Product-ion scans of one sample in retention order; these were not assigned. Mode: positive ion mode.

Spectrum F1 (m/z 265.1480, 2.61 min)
{"ions": [[95.0855,51],[100.0488,48],[109.1013,54],[143.0817,54],[150.0759,64],[161.0937,47],[161.1391,52],[173.1374,47],[175.0964,52],[182.0587,52],[185.0598,48],[187.1149,67],[193.0827,100],[198.0759,49],[219.1359,48],[220.1256,52],[231.1115,47],[249.1080,55]]}

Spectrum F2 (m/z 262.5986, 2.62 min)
{"ions": [[93.0741,66],[124.1224,48],[145.1051,62],[152.1073,49],[170.1204,99],[181.1175,92],[185.0814,51],[191.1037,80],[193.0663,49],[193.1050,51],[198.1347,48],[207.1046,72],[209.0293,62],[217.1372,58],[227.0756,47],[243.1227,81],[251.0894,100],[253.0912,55]]}

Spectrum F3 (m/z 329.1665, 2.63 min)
{"ions": [[107.0495,100],[108.0513,15],[149.0970,72],[150.0961,29],[165.1271,15],[173.0599,54],[174.0644,17],[185.0622,21],[185.0952,20],[197.0942,19],[198.1009,16],[199.0725,15],[203.0700,16],[215.0710,19],[215.1135,29],[217.1223,15],[233.1189,27],[269.1350,26]]}

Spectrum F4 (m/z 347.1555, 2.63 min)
{"ions": [[137.0600,60],[147.0437,26],[162.0704,23],[178.0215,27],[182.0666,22],[193.0576,28],[211.0758,100],[212.0808,24],[225.0921,41],[235.0769,19],[253.0848,34],[275.1143,34],[285.0828,20],[293.1151,41],[311.1274,57],[312.1352,38],[317.1037,32],[329.1046,22]]}

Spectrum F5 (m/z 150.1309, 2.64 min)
{"ions": [[79.9515,3],[84.9605,3],[90.9132,3],[105.0689,1],[107.0492,7],[108.0560,4],[117.9592,4],[121.0385,5],[121.0638,4],[122.0688,3],[124.9507,2],[127.0013,3],[128.0193,2],[130.9987,3],[132.0475,4],[133.0028,3],[135.1041,4],[150.1286,100]]}

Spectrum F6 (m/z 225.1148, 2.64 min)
{"ions": [[117.0186,6],[139.0443,6],[149.0944,8],[151.1088,5],[163.1115,5],[166.0645,6],[173.0167,6],[181.0583,7],[182.0558,6],[183.0804,6],[183.0992,7],[193.0598,6],[193.1362,6],[205.0744,10],[207.1025,8],[209.1554,7],[214.0627,6],[225.1108,100]]}

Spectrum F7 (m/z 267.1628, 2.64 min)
{"ions": [[107.0838,61],[115.0421,59],[135.0858,62],[151.0795,70],[167.0688,63],[168.1045,63],[179.1060,60],[191.1057,66],[203.1438,58],[216.0503,59],[222.0721,67],[222.1628,60],[232.1340,64],[248.2397,72],[249.1130,90],[249.1454,100],[250.0743,61],[257.0684,62]]}

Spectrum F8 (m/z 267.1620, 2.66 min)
{"ions": [[91.0536,54],[135.0835,50],[141.0888,54],[146.0871,50],[156.0861,55],[158.9962,66],[167.0636,50],[169.0244,58],[169.0632,55],[189.0881,57],[220.9069,53],[248.1425,63],[249.1116,68],[249.1485,74],[250.1006,90],[251.1263,100],[255.0525,59],[257.1067,58]]}

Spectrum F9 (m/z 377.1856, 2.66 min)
{"ions": [[109.1095,66],[124.9930,70],[149.0560,72],[158.9987,69],[192.0829,78],[199.0853,67],[203.0190,72],[205.0459,74],[209.1154,69],[212.1047,71],[219.0219,65],[247.0496,69],[250.0725,75],[285.1085,100],[291.0565,73],[329.0921,76],[331.0786,70],[369.1827,67]]}

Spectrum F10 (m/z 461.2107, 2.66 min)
{"ions": [[107.0467,58],[115.0375,78],[133.0497,82],[149.0625,44],[150.0685,44],[173.0611,56],[203.0683,72],[209.1163,78],[215.0714,52],[215.1090,81],[230.1325,43],[245.1174,100],[253.0953,59],[261.1529,40],[263.1021,52],[362.1197,40],[459.2427,51],[461.2065,41]]}

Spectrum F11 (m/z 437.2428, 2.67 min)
{"ions": [[125.1020,46],[151.0477,44],[151.0868,43],[178.1458,45],[198.9983,44],[209.1183,56],[220.0263,48],[229.1162,45],[236.0421,47],[237.0737,45],[249.1122,71],[280.1796,44],[281.1350,100],[299.2071,56],[314.0660,44],[396.1263,43],[417.1092,48],[435.2573,45]]}

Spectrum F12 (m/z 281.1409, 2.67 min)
{"ions": [[98.9817,9],[107.0879,10],[119.0858,9],[165.0632,10],[175.1068,9],[195.0400,10],[207.1028,11],[223.1296,14],[225.1123,13],[239.1127,8],[247.1341,11],[251.0909,9],[252.0780,10],[263.0968,15],[265.1365,11],[268.0938,11],[272.0545,8],[281.1379,100]]}

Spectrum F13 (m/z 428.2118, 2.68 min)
{"ions": [[86.0987,4],[104.1076,38],[105.1112,5],[154.1230,8],[166.0633,5],[183.0991,5],[184.0738,100],[185.0766,5],[190.2117,4],[209.1153,4],[228.9655,4],[240.0953,7],[245.1370,6],[307.1562,4],[339.1260,4],[410.1938,15],[425.6882,4],[426.2129,5]]}

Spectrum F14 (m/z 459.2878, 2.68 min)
{"ions": [[87.0443,2],[89.0604,30],[131.0739,3],[133.0866,61],[134.0913,4],[177.1136,34],[178.1167,5],[219.1253,3],[221.1395,9],[265.1647,3],[283.1750,2],[309.1895,6],[327.1992,2],[353.2184,3],[371.2286,7],[415.2567,6],[441.2663,2],[459.2823,100]]}

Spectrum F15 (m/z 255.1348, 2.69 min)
{"ions": [[81.0730,19],[95.0912,18],[99.0855,24],[105.0281,18],[107.0838,17],[128.9871,16],[137.0334,19],[143.1077,16],[175.0698,17],[195.1019,100],[207.0885,19],[209.0952,19],[219.1238,16],[228.1321,16],[231.0451,19],[231.1086,34],[239.1262,36],[248.0797,17]]}

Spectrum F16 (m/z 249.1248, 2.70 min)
{"ions": [[111.0801,14],[121.1032,15],[129.0911,14],[139.0751,9],[157.0861,55],[158.0919,16],[161.0661,11],[167.1067,25],[168.1116,14],[175.0950,35],[185.1183,30],[189.0434,11],[195.1011,14],[205.0923,10],[213.1135,100],[227.1023,44],[231.1235,93],[232.1280,20]]}

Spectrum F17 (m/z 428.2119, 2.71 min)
{"ions": [[104.1081,39],[123.0425,15],[181.0500,26],[184.0733,42],[185.0783,19],[189.1317,19],[219.0647,16],[229.1521,17],[240.1061,16],[249.1107,17],[252.1302,15],[267.1556,35],[281.1328,18],[293.1411,15],[294.1574,20],[305.1091,15],[426.2259,21],[428.2069,100]]}

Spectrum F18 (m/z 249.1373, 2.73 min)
{"ions": [[98.0699,11],[111.0798,22],[139.0765,12],[143.0362,10],[157.0880,65],[158.0926,11],[175.0972,18],[176.0389,10],[185.1189,10],[193.1075,10],[204.0382,9],[213.1128,93],[214.1133,15],[215.1210,11],[227.1083,18],[231.1253,100],[232.1260,14],[236.0971,11]]}

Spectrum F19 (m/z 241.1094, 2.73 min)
{"ions": [[119.0864,8],[123.0825,5],[129.1002,4],[161.0968,9],[177.1261,4],[178.1325,4],[179.1859,5],[183.0981,5],[193.1379,5],[199.0949,11],[200.1200,5],[201.0953,5],[205.1217,7],[207.1057,7],[208.0519,5],[223.0566,5],[233.0825,5],[241.1066,100]]}

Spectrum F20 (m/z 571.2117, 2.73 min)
{"ions": [[167.0695,12],[181.0509,100],[182.0525,17],[199.0571,13],[211.0973,16],[239.0955,11],[253.1002,10],[283.0858,11],[319.1142,14],[321.1256,17],[325.0930,10],[325.1612,19],[337.1293,14],[339.1395,11],[343.1064,38],[353.2002,12],[392.1200,14],[569.1962,19]]}

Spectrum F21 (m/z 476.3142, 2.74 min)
{"ions": [[133.0895,17],[225.0465,18],[229.0636,16],[241.1049,100],[242.1098,21],[242.1412,17],[243.1167,16],[257.1354,61],[258.1416,21],[265.1429,17],[267.1554,16],[271.1069,19],[275.1224,16],[301.1587,16],[326.0677,17],[391.1152,19],[459.2855,41],[476.3158,26]]}

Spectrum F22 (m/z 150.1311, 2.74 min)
{"ions": [[85.1147,4],[91.0669,3],[94.0750,3],[108.9973,7],[114.9674,4],[115.0122,3],[118.0954,2],[118.9295,1],[134.0939,4],[135.1088,4],[138.0721,5],[141.9766,3],[147.0605,3],[147.0871,3],[150.1296,100]]}

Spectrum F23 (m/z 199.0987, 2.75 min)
{"ions": [[95.0854,3],[100.0726,4],[101.0605,3],[102.9762,4],[111.1165,3],[113.0951,4],[128.0013,4],[140.0470,8],[141.0924,4],[155.0783,4],[155.1080,4],[169.0496,5],[171.1553,3],[183.0831,4],[183.1504,3],[187.0793,5],[197.0770,6],[199.0956,100]]}

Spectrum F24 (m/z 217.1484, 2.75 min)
{"ions": [[83.0888,5],[85.1017,7],[95.0844,8],[97.0982,16],[107.0853,14],[113.0997,8],[125.0955,7],[126.0410,4],[126.1035,6],[129.0531,8],[155.0029,6],[169.0579,7],[173.0779,5],[195.0825,5],[196.0866,34],[204.0818,8],[205.0893,12],[217.1451,100]]}

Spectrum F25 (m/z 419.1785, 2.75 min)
{"ions": [[167.0706,45],[173.0639,39],[187.0735,32],[203.0663,20],[205.0873,100],[206.0875,26],[217.0875,50],[231.1079,20],[235.0938,36],[237.1103,18],[249.1111,49],[265.1086,70],[290.1631,20],[330.1047,25],[331.1130,23],[331.1522,20],[383.1472,30],[401.1583,23]]}

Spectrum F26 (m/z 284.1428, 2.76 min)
{"ions": [[84.0495,24],[95.0502,59],[107.0870,34],[135.1136,31],[141.0917,23],[143.0754,28],[157.0850,29],[173.0874,26],[179.1087,25],[193.0910,24],[195.0798,100],[196.0827,75],[204.0843,88],[205.0873,39],[205.1356,31],[213.0418,33],[231.0526,73],[265.1433,70]]}

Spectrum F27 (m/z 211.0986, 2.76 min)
{"ions": [[99.0453,31],[101.0609,13],[113.0599,25],[117.0509,9],[120.0259,9],[133.1015,16],[137.1360,9],[165.0520,22],[165.1272,9],[175.1140,26],[190.0609,10],[193.0840,14],[193.1260,26],[194.0906,12],[195.0539,10],[201.1010,10],[202.0900,11],[211.0977,100]]}

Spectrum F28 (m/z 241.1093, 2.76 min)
{"ions": [[99.0427,56],[100.9965,56],[112.0457,48],[127.0753,45],[145.0618,48],[163.0800,47],[165.0863,47],[178.1139,50],[197.0686,50],[199.0947,47],[207.0993,45],[207.1415,47],[208.0670,100],[209.0694,60],[210.0634,48],[219.0591,47],[231.0512,56],[239.1590,59]]}

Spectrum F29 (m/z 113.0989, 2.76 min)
{"ions": [[85.1018,28],[95.0845,100],[99.0063,25],[101.0365,32],[107.0097,24],[110.0157,31]]}

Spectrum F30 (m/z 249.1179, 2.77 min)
{"ions": [[128.0610,22],[129.0698,29],[131.0869,24],[159.0810,100],[161.0953,36],[170.0742,27],[174.0656,24],[187.0750,86],[189.0537,26],[189.0899,57],[199.0773,27],[203.0683,24],[204.0791,71],[205.0888,31],[216.0799,25],[218.0937,29],[221.1126,22],[231.1025,56]]}

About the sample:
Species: Homo sapiens
Instrument: maXis
Run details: extract: ethanol-water (1:1); method: maXis Impact, ESI positive; material: phone surface swab; time: 4 months after first collection (Time2)
Dataset: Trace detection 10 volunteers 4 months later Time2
